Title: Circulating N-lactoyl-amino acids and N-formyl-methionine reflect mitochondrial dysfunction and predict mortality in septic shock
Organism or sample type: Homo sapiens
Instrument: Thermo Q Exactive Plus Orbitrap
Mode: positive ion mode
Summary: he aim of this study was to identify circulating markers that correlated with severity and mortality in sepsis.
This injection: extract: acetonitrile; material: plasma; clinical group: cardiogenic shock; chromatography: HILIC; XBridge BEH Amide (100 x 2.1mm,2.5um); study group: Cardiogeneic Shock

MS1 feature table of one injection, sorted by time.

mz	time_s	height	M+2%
302.123	221	1.5e6	-
393.050	221	9.9e5	-
342.044	221	9.7e5	-
497.060	221	9.2e5	-
177.043	221	8.9e5	-
285.047	221	7.3e5	-
442.059	221	7.1e5	-
707.075	221	6.0e5	-
552.059	221	5.7e5	-
144.066	221	4.7e5	-
182.081	221	4.5e5	-
389.056	221	4.4e5	-
595.349	221	4.1e5	-
495.062	221	3.9e5	-
721.055	221	3.8e5	-
936.566	221	3.4e5	-
658.066	221	3.4e5	-
158.154	221	3.2e5	-
190.097	221	2.9e5	-
386.144	221	2.6e5	-
79.228	221	2.6e5	-
79.006	221	2.3e5	-
76.039	221	2.3e5	-
689.090	221	2.3e5	-
958.578	221	2.0e5	-
521.326	221	1.9e5	-
79.450	221	1.9e5	-
651.339	221	1.9e5	-
301.139	221	1.8e5	-
220.097	221	1.6e5	-
505.048	221	1.4e5	-
111.044	221	1.3e5	-
230.046	221	1.3e5	-
603.065	221	1.2e5	-
527.321	221	1.2e5	-
79.672	221	1.1e5	-
78.784	221	1.1e5	-
874.073	221	1.0e5	-
664.058	221	9.2e4	-
98.071	221	8.9e4	-
319.165	222	1.1e6	-
454.207	222	1.0e6	-
174.076	222	4.9e5	-
114.055	222	4.6e5	-
157.061	222	4.1e5	-
160.097	222	3.9e5	-
312.108	222	3.0e5	-
81.045	222	2.5e5	-
126.022	222	2.1e5	-
86.060	222	2.0e5	-
124.039	222	1.7e5	-
128.045	222	1.5e5	-
383.331	222	1.5e5	-
703.765	222	1.5e5	-
129.055	222	1.5e5	-
214.107	222	1.5e5	-
168.033	222	1.4e5	-
120.011	222	1.2e5	-
98.060	222	9.7e4	-
159.076	222	9.7e4	-
83.049	222	7.5e4	-
500.285	223	1.4e6	-
170.118	223	1.1e6	-
240.102	223	7.5e5	-
182.048	223	5.8e5	-
88.087	223	5.4e5	-
188.128	223	4.3e5	-
153.041	223	4.1e5	-
170.970	223	3.9e5	-
272.185	223	3.4e5	-
172.097	223	3.2e5	-
674.749	223	3.2e5	-
660.408	223	3.0e5	-
186.076	223	2.6e5	-
456.332	223	2.5e5	-
512.249	223	2.5e5	-
536.133	223	1.8e5	-
97.076	223	1.5e5	-
145.032	223	1.4e5	-
310.129	223	1.3e5	-
141.066	223	1.2e5	-
144.982	223	1.2e5	-
135.080	223	7.5e4	-
554.346	223	7.4e4	-
113.060	224	1.5e6	-
330.227	224	1.3e6	-
323.171	224	1.2e6	-
178.123	224	7.0e5	-
255.098	224	5.2e5	-
125.071	224	4.3e5	-
123.055	224	3.4e5	-
120.081	224	2.9e5	-
307.165	224	2.8e5	-
337.176	224	2.4e5	-
187.071	224	2.1e5	-
238.107	224	1.8e5	-
282.133	224	1.6e5	-
433.182	224	1.5e5	-
303.134	224	1.3e5	-
182.102	224	1.2e5	-
190.144	224	1.0e5	-
196.054	224	9.2e4	-
130.159	224	7.6e4	-
394.172	226	4.3e5	-
198.087	226	3.4e5	-
102.066	226	2.7e5	-
101.107	226	2.6e5	-
139.050	226	2.2e5	-
338.207	226	2.2e5	-
229.155	226	1.7e5	-
224.049	226	1.2e5	-
141.018	227	7.8e5	-
357.075	227	5.5e5	-
466.316	227	4.5e5	-
159.029	227	2.4e5	-
288.134	227	2.2e5	-
133.101	227	2.1e5	-
269.190	227	1.7e5	-
430.295	227	1.7e5	-
448.305	227	1.6e5	-
877.516	227	1.5e5	-
181.043	227	1.2e5	-
212.128	227	9.9e4	-
833.489	227	9.3e4	-
209.059	227	9.0e4	-
119.086	227	8.3e4	-
268.075	228	1.7e6	-
355.139	228	1.6e6	-
337.128	228	9.7e5	-
373.149	228	8.5e5	-
364.196	228	5.7e5	-
522.154	228	5.0e5	-
244.066	228	4.5e5	-
299.139	228	4.0e5	-
254.220	228	4.0e5	-
393.223	228	3.5e5	-
286.140	228	3.4e5	-
269.059	228	3.4e5	-
591.022	228	3.1e5	-
137.071	228	3.1e5	-
85.028	228	2.9e5	-
301.118	228	2.7e5	-
138.055	228	1.9e5	-
252.125	228	1.8e5	-
220.133	228	1.7e5	-
135.117	228	1.6e5	-
576.346	228	1.5e5	-
131.058	228	1.5e5	-
153.127	228	1.4e5	-
107.086	228	1.3e5	-
122.096	228	1.3e5	-
285.123	228	1.1e5	-
328.212	228	1.1e5	-
187.097	228	1.1e5	-
305.150	228	9.6e4	-
561.671	228	8.7e4	-
577.015	228	7.7e4	-
146.118	229	1.2e6	-
538.149	229	6.7e5	-
620.707	229	6.2e5	-
128.071	229	6.0e5	-
186.113	229	5.5e5	-
180.102	229	5.0e5	-
605.697	229	4.3e5	-
432.165	229	2.8e5	-
900.031	229	1.6e5	-
221.092	229	1.4e5	-
89.035	229	1.2e5	-
231.134	229	1.2e5	-
132.102	229	1.0e5	-
144.102	229	9.9e4	-
856.005	229	9.5e4	-
196.865	229	8.6e4	-
256.821	229	7.9e4	-
198.862	229	7.9e4	-
162.055	230	1.8e6	-
122.081	230	1.7e6	-
137.046	230	1.4e6	-
274.119	230	8.7e5	-
80.948	230	6.6e5	-
445.160	230	6.3e5	-
197.117	230	4.6e5	-
100.022	230	4.0e5	-
411.105	230	4.0e5	-
337.142	230	3.8e5	-
118.065	230	3.7e5	-
444.152	230	3.4e5	-
104.071	230	2.9e5	-
82.945	230	2.8e5	-
450.176	230	1.9e5	-
330.118	230	1.9e5	-
251.075	230	1.8e5	-
96.922	230	1.7e5	-
408.179	230	1.7e5	-
249.021	230	1.7e5	-
349.169	230	1.6e5	-
264.054	230	1.3e5	-
246.043	230	1.3e5	-
270.135	230	1.3e5	-
203.081	230	1.2e5	-
253.109	230	1.2e5	-
350.085	230	9.1e4	-
188.092	230	8.5e4	-
388.160	230	8.4e4	-
922.545	230	8.3e4	-
275.106	230	7.7e4	-
287.100	231	1.2e6	-
360.069	231	6.1e5	-
271.075	231	4.4e5	-
291.069	231	3.1e5	-
190.077	231	2.6e5	-
269.088	231	2.6e5	-
152.043	231	2.4e5	-
143.107	231	1.9e5	-
387.326	231	1.6e5	-
303.074	231	1.5e5	-
599.379	231	1.3e5	-
616.406	231	8.4e4	-
257.226	233	1.0e6	-
443.145	233	3.9e5	-
130.086	233	3.8e5	-
149.094	233	3.7e5	-
535.287	233	2.6e5	-
530.332	233	2.4e5	-
921.542	233	1.9e5	-
591.690	233	1.7e5	-
576.681	233	1.2e5	-
833.991	233	9.7e4	-
263.139	233	7.7e4	-
295.186	234	1.7e6	-
649.723	234	1.4e6	-
635.048	234	1.1e6	-
620.373	234	6.7e5	-
558.091	234	3.7e5	-
186.053	234	2.7e5	-
546.833	234	2.0e5	-
74.060	234	2.0e5	-
429.166	234	1.3e5	-
878.018	234	1.3e5	-
900.533	234	1.1e5	-
136.048	234	1.0e5	-
108.081	234	1.0e5	-
664.399	235	1.6e6	-
752.451	235	1.6e6	-
767.127	235	1.5e6	-
240.125	235	1.2e6	-
239.117	235	7.9e5	-
489.234	235	6.5e5	-
453.162	235	6.2e5	-
579.853	235	4.0e5	-
568.846	235	3.4e5	-
943.556	235	2.6e5	-
475.144	235	2.6e5	-
987.582	235	2.6e5	-
107.793	235	2.5e5	-
238.122	235	2.3e5	-
965.569	235	2.2e5	-
557.840	235	1.9e5	-
431.482	235	1.9e5	-
547.084	235	1.7e5	-
274.165	235	1.5e5	-
475.189	235	1.4e5	-
417.113	235	1.3e5	-
80.380	235	1.1e5	-
80.343	235	1.0e5	-
673.732	235	9.7e4	-
78.749	235	9.7e4	-
535.827	235	9.7e4	-
710.410	235	9.3e4	-
200.997	235	8.9e4	-
82.010	235	8.8e4	-
78.712	235	8.6e4	-
75.488	235	8.5e4	-
168.066	235	7.7e4	-
781.802	236	1.2e6	-
410.095	236	6.3e5	-
376.269	236	5.6e5	-
590.860	236	4.8e5	-
356.134	236	4.2e5	-
580.104	236	4.1e5	-
569.098	236	3.5e5	-
378.116	236	2.0e5	-
172.133	236	2.0e5	-
432.077	236	1.9e5	-
263.103	236	1.5e5	-
290.160	236	1.3e5	-
326.196	236	1.1e5	-
235.058	236	9.4e4	-
162.076	236	9.3e4	-
77.119	236	9.3e4	-
75.451	236	9.1e4	-
607.039	236	9.0e4	-
279.159	236	9.0e4	-
329.075	236	8.5e4	-
291.119	236	8.5e4	-
162.058	236	7.5e4	-
461.905	237	1.2e6	-
695.092	237	6.8e5	-
601.866	237	6.0e5	-
602.117	237	5.4e5	-
591.111	237	5.4e5	-
313.101	237	3.6e5	-
162.112	237	1.3e5	-
285.085	237	1.0e5	-
709.768	239	8.0e5	-
384.223	239	4.9e5	-
158.027	239	3.7e5	-
362.210	239	2.7e5	-
183.069	239	1.8e5	-
164.071	239	1.1e5	-
724.443	240	8.5e5	-
739.118	240	8.1e5	-
160.133	240	4.3e5	-
624.632	240	2.4e5	-
302.196	240	2.3e5	-
325.176	240	2.2e5	-
581.111	240	1.7e5	-
580.860	240	1.7e5	-
205.051	240	1.6e5	-
255.080	240	1.3e5	-
204.087	240	1.3e5	-
374.254	240	1.1e5	-
347.158	240	9.5e4	-
554.144	240	9.4e4	-
753.794	241	9.3e5	-
768.469	241	8.0e5	-
522.154	241	6.1e5	-
645.892	241	4.7e5	-
602.873	241	3.4e5	-
104.992	241	2.4e5	-
602.619	241	2.1e5	-
592.369	241	1.5e5	-
189.087	241	1.4e5	-
211.069	241	1.1e5	-
783.144	242	8.7e5	-
635.137	242	7.7e5	-
613.124	242	7.3e5	-
797.819	242	7.0e5	-
244.154	242	7.0e5	-
624.130	242	6.7e5	-
623.880	242	5.6e5	-
612.873	242	5.4e5	-
668.157	242	5.4e5	-
634.886	242	5.2e5	-
176.038	242	4.2e5	-
635.893	242	4.1e5	-
603.125	242	3.1e5	-
591.613	242	2.8e5	-
265.035	242	2.4e5	-
346.223	242	1.2e5	-
646.143	244	5.4e5	-
635.639	244	2.5e5	-
194.102	244	1.9e5	-
353.170	244	1.6e5	-
175.086	244	1.3e5	-
190.098	244	1.2e5	-
146.060	245	1.6e6	-
409.187	245	1.5e6	-
132.081	245	7.3e5	-
657.150	245	5.6e5	-
130.065	245	4.8e5	-
206.095	245	4.4e5	-
679.163	245	4.0e5	-
678.912	245	3.5e5	-
262.960	245	3.4e5	-
120.075	245	3.2e5	-
690.169	245	3.1e5	-
462.197	245	2.9e5	-
475.133	245	2.5e5	-
170.060	245	2.5e5	-
160.076	245	2.2e5	-
668.658	245	2.1e5	-
143.073	245	2.1e5	-
711.932	245	1.9e5	-
115.039	245	1.8e5	-
885.872	245	1.8e5	-
176.128	245	1.7e5	-
326.150	245	1.5e5	-
452.277	246	1.6e6	-
474.290	246	9.7e5	-
796.477	246	9.3e5	-
144.081	246	8.9e5	-
811.153	246	8.7e5	-
516.301	246	8.2e5	-
825.828	246	7.6e5	-
453.151	246	6.7e5	-
840.504	246	6.4e5	-
305.186	246	6.3e5	-
496.304	246	4.5e5	-
656.899	246	4.4e5	-
667.905	246	4.3e5	-
611.343	246	4.2e5	-
538.315	246	4.1e5	-
176.069	246	4.0e5	-
855.179	246	3.9e5	-
668.912	246	3.7e5	-
689.919	246	3.6e5	-
609.327	246	3.6e5	-
869.855	246	3.2e5	-
813.501	246	2.7e5	-
